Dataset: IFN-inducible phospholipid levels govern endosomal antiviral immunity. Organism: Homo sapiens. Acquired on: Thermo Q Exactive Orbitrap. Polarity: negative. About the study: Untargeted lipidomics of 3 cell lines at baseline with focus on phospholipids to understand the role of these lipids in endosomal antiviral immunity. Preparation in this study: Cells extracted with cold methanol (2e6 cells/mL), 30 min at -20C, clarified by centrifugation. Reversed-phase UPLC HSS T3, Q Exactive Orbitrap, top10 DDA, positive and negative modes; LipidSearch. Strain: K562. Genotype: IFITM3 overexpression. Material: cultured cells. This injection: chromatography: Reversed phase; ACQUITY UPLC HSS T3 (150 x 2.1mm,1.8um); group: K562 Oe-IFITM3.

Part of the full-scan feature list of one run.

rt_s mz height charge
399 192.959 4.2e3 -
399 323.260 4.0e3 -
399 461.198 3.8e3 -
400 489.193 1.6e4 -
400 421.241 1.1e4 -
400 522.286 8.3e3 -
400 679.410 7.7e3 -
400 597.168 6.5e3 -
400 571.196 5.9e3 -
400 557.335 5.2e3 -
400 762.567 4.5e3 -
400 845.614 3.9e3 -
400 464.172 3.9e3 -
400 168.066 3.8e3 -
400 439.127 1.9e4 1
400 701.392 1.6e4 1
400 249.150 1.2e4 -
400 503.208 1.2e4 -
400 190.859 1.1e4 -
400 423.184 9.0e3 -
400 503.132 8.2e3 -
400 571.351 8.1e3 -
400 437.109 7.5e3 -
400 217.879 7.4e3 -
400 515.164 6.8e3 -
400 503.245 6.4e3 -
400 483.175 6.0e3 -
400 502.147 5.9e3 -
400 201.859 5.4e3 -
400 1165.991 5.0e3 -
400 451.216 4.6e3 -
400 479.163 4.6e3 -
400 194.082 4.2e3 -
400 240.206 4.0e3 -
400 585.212 3.7e3 -
401 183.012 2.4e4 -
401 397.161 2.0e4 1
401 479.120 1.1e4 -
401 737.464 7.7e3 -
401 182.950 6.8e3 -
